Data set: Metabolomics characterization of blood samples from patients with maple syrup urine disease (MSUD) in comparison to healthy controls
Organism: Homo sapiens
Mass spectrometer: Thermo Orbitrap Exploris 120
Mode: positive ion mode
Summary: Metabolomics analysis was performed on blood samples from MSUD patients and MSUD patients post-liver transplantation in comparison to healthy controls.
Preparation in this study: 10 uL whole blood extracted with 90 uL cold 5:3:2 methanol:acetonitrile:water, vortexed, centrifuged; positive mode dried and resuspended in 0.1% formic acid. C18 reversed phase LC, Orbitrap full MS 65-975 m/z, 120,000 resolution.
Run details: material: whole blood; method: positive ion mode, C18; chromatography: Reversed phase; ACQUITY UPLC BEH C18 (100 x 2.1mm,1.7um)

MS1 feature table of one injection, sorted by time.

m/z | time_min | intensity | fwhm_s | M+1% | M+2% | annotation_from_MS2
121.122 | 3.10 | 2.7e7 | 4 | - | - |
94.045 | 3.11 | 2.8e7 | 3 | - | - |
84.081 | 3.12 | 2.0e8 | 7 | - | - |
82.538 | 3.12 | 4.1e7 | 3 | - | - |
151.035 | 3.12 | 3.9e7 | 27 | - | - |
128.019 | 3.12 | 2.4e7 | 2 | - | - |
137.046 | 3.12 | 1.8e7 | 25 | - | - |
82.538 | 3.14 | 4.5e7 | 3 | - | - |
137.046 | 3.15 | 1.8e7 | 40 | 6 | - |
121.122 | 3.18 | 3.0e7 | 8 | - | - |
82.538 | 3.21 | 4.8e7 | 6 | - | - |
84.081 | 3.24 | 2.1e8 | 7 | - | - |
82.066 | 3.24 | 1.8e7 | 8 | - | - |
151.035 | 3.25 | 4.0e7 | 6 | - | - |
94.045 | 3.25 | 3.6e7 | 8 | - | - |
80.050 | 3.25 | 2.9e7 | 2 | - | - |
128.019 | 3.25 | 2.4e7 | 8 | - | - |
110.009 | 3.26 | 1.5e7 | 8 | - | - |
80.050 | 3.28 | 2.7e7 | 1 | - | - |
121.122 | 3.30 | 2.8e7 | 3 | - | - |
84.081 | 3.32 | 2.1e8 | 11 | - | - |
82.066 | 3.32 | 1.7e7 | 5 | - | - |
275.142 | 3.34 | 1.8e7 | 4 | 13 | 4 | C12H23N2O3S+
110.009 | 3.35 | 1.6e7 | 6 | - | - |
121.122 | 3.36 | 2.7e7 | 8 | - | - |
82.066 | 3.36 | 1.7e7 | 2 | - | - |
82.538 | 3.36 | 4.8e7 | 8 | - | - |
80.050 | 3.38 | 2.9e7 | 10 | - | - |
82.066 | 3.38 | 1.6e7 | 2 | - | - |
82.066 | 3.41 | 1.7e7 | 2 | - | - |
82.538 | 3.43 | 4.9e7 | 6 | - | - |
121.122 | 3.46 | 2.9e7 | 2 | - | - |
128.019 | 3.46 | 2.5e7 | 12 | - | - |
84.081 | 3.48 | 2.1e8 | 6 | 6 | - |
110.009 | 3.49 | 1.5e7 | 6 | - | - |
121.122 | 3.50 | 2.9e7 | 4 | - | - |
151.035 | 3.52 | 5.0e7 | 17 | - | - |
94.045 | 3.52 | 4.1e7 | 17 | - | - |
82.066 | 3.52 | 1.8e7 | 6 | - | - |
128.019 | 3.53 | 2.5e7 | 4 | - | - |
362.241 | 3.53 | 1.6e7 | 6 | 21 | - |
340.259 | 3.54 | 1.6e8 | 6 | 20 | 2 |
128.019 | 3.56 | 2.6e7 | 2 | - | - |
110.009 | 3.57 | 1.6e7 | 8 | - | - |
121.122 | 3.57 | 2.8e7 | 8 | - | - |
82.066 | 3.57 | 2.0e7 | 6 | - | - |
73.532 | 3.57 | 1.4e7 | 8 | - | - |
84.081 | 3.58 | 2.3e8 | 4 | 6 | - |
114.092 | 3.60 | 5.0e7 | 16 | - | - |
128.019 | 3.65 | 2.6e7 | 6 | - | - |
82.538 | 3.66 | 5.7e7 | 5 | - | - |
110.009 | 3.66 | 1.7e7 | 6 | - | - |
84.081 | 3.68 | 2.1e8 | 2 | - | - |
94.045 | 3.68 | 4.7e7 | 10 | - | - |
128.019 | 3.68 | 2.5e7 | 2 | - | - |
73.532 | 3.68 | 1.5e7 | 3 | - | - |
80.050 | 3.68 | 2.9e7 | 15 | - | - |
121.122 | 3.68 | 2.8e7 | 2 | - | - |
84.081 | 3.69 | 2.2e8 | 6 | - | - |
82.538 | 3.70 | 5.6e7 | 5 | - | - |
151.035 | 3.70 | 5.4e7 | 9 | - | - |
73.532 | 3.71 | 1.5e7 | 6 | - | - |
82.066 | 3.75 | 1.7e7 | 2 | - | - |
151.035 | 3.75 | 5.3e7 | 3 | - | - |
121.122 | 3.75 | 2.8e7 | 3 | - | - |
84.081 | 3.76 | 2.2e8 | 6 | 6 | - |
94.045 | 3.76 | 4.8e7 | 4 | - | - |
80.050 | 3.76 | 3.0e7 | 8 | - | - |
128.019 | 3.76 | 2.7e7 | 4 | - | - |
94.045 | 3.79 | 4.5e7 | 2 | - | - |
128.019 | 3.79 | 2.6e7 | 2 | - | - |
137.046 | 3.83 | 1.5e7 | 4 | - | - |
121.122 | 3.83 | 2.9e7 | 15 | - | - |
114.092 | 3.84 | 4.6e7 | 115 | - | - |
82.066 | 3.87 | 1.8e7 | 8 | - | - |
102.128 | 3.87 | 1.5e7 | 12 | - | - |
73.532 | 3.88 | 1.6e7 | 4 | - | - |
84.081 | 3.90 | 2.4e8 | 11 | 0 | - |
82.538 | 3.90 | 6.6e7 | 13 | - | - |
82.066 | 3.90 | 1.8e7 | 4 | - | - |
80.050 | 3.90 | 2.9e7 | 4 | - | - |
110.009 | 3.90 | 1.8e7 | 12 | - | - |
151.035 | 3.91 | 5.8e7 | 9 | - | - |
128.019 | 3.91 | 2.7e7 | 7 | - | - |
128.019 | 3.93 | 2.6e7 | 2 | - | - |
110.009 | 3.94 | 1.8e7 | 2 | - | - |
137.046 | 3.97 | 1.6e7 | 21 | - | - |
151.035 | 3.99 | 6.0e7 | 5 | - | - |
82.066 | 3.99 | 1.7e7 | 4 | - | - |
260.185 | 4.00 | 1.8e7 | 3 | 14 | - |
102.128 | 4.00 | 1.7e7 | 7 | - | - |
128.019 | 4.01 | 2.6e7 | 3 | - | - |
110.009 | 4.01 | 1.9e7 | 2 | - | - |
73.532 | 4.01 | 1.8e7 | 7 | - | - |
151.035 | 4.02 | 6.4e7 | 2 | - | - |
94.045 | 4.02 | 6.2e7 | 13 | - | - |
123.040 | 4.02 | 1.9e7 | 48 | - | - |
82.538 | 4.03 | 6.7e7 | 7 | - | - |
84.081 | 4.05 | 2.5e8 | 10 | - | - |
73.532 | 4.08 | 1.9e7 | 5 | - | - |
